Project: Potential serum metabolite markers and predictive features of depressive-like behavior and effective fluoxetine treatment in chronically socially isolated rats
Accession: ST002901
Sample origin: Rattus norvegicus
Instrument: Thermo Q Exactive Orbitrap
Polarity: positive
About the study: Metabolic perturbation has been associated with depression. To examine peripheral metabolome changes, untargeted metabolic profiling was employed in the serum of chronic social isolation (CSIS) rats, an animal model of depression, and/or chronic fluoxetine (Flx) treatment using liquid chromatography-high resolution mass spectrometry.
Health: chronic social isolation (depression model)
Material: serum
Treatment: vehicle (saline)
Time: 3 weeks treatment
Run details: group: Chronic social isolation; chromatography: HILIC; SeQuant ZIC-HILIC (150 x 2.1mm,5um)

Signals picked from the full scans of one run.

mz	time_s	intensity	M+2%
121.0645	1377	1.9e4	-
110.0198	1381	5.0e5	-
113.9632	1381	1.9e5	-
111.9842	1381	1.0e5	-
83.0401	1381	4.3e4	-
215.9794	1381	2.9e4	-
153.9784	1381	2.3e4	-
223.9611	1381	2.3e4	-
391.2832	1384	6.7e4	-
110.5216	1384	3.7e4	-
89.5065	1384	2.8e4	-
109.0222	1384	2.8e4	-
184.1442	1384	2.1e4	-
276.1951	1384	1.9e4	-
83.0682	1394	8.1e4	-
75.0916	1394	7.2e4	-
169.0419	1394	2.2e4	-
173.1282	1394	2.0e4	-
234.9271	1401	2.6e4	-
132.1017	1404	6.0e5	-
156.0765	1404	1.9e4	-
90.0548	1407	4.5e5	-
83.0580	1407	3.4e5	-
114.0660	1407	3.0e5	-
102.0548	1407	2.8e5	-
124.0886	1407	2.2e5	-
124.0391	1407	1.8e5	-
250.1770	1407	5.4e4	-
140.0815	1407	2.2e4	-
147.1682	1407	2.2e4	-
123.0550	1411	7.2e5	-
195.1224	1411	3.3e5	-
114.0911	1411	2.7e5	-
141.1132	1411	2.6e5	-
206.0727	1411	2.5e4	-
172.0964	1411	2.2e4	-
106.0519	1411	2.2e4	-
224.0648	1411	2.2e4	-
172.0576	1411	2.1e4	-
123.0550	1424	6.7e5	-
60.0558	1424	3.1e5	-
135.0026	1424	1.0e5	-
83.0401	1424	3.6e4	-
112.1118	1424	2.5e4	-
188.1278	1424	1.9e4	-
90.0912	1430	6.6e5	-
75.0633	1430	1.9e4	-
90.0548	1434	4.5e5	-
121.0394	1434	2.0e4	-
252.0780	1434	1.9e4	-
83.0515	1437	5.6e4	-
123.0550	1440	7.8e5	-
90.0912	1440	6.9e5	-
102.0548	1440	2.8e5	-
125.1071	1440	1.2e5	-
186.0182	1440	2.4e4	-
152.0996	1440	2.1e4	-
227.0334	1440	1.9e4	-
205.0411	1440	1.9e4	-
133.0856	1440	1.9e4	-
130.0860	1443	3.2e5	-
104.0704	1443	2.2e5	-
132.1017	1450	6.2e5	-
192.9759	1450	5.9e4	-
81.0421	1450	3.7e4	-
202.1070	1450	1.9e4	-
64.0159	1453	8.2e5	-
190.9789	1453	1.1e5	-
90.0548	1457	3.9e5	-
70.0651	1457	9.3e4	-
194.9747	1457	3.8e4	-
204.9945	1457	2.6e4	-
193.9733	1457	2.4e4	-
206.9914	1457	2.0e4	-
83.0520	1460	6.5e4	-
270.9769	1460	2.1e4	-
61.0286	1467	1.8e5	-
84.0573	1470	4.3e5	-
60.0558	1470	2.8e5	-
102.0548	1470	2.5e5	-
113.0595	1470	2.1e4	-
83.0803	1473	3.8e4	-
133.0629	1473	1.8e4	-
83.0579	1477	4.3e5	-
83.0798	1480	5.1e4	-
90.0912	1483	6.2e5	-
110.0199	1483	1.8e5	-
183.0095	1483	6.4e4	-
152.9946	1483	5.1e4	-
191.9617	1483	2.2e4	-
179.0137	1483	1.9e4	-
118.0860	1486	1.1e6	-
130.1588	1486	4.4e5	-
141.1132	1486	2.4e5	-
83.0693	1486	6.8e4	-
100.0787	1486	3.2e4	-
238.0823	1486	2.7e4	-
133.0630	1486	2.2e4	-
64.0159	1490	8.6e5	-
105.0422	1490	8.6e5	-
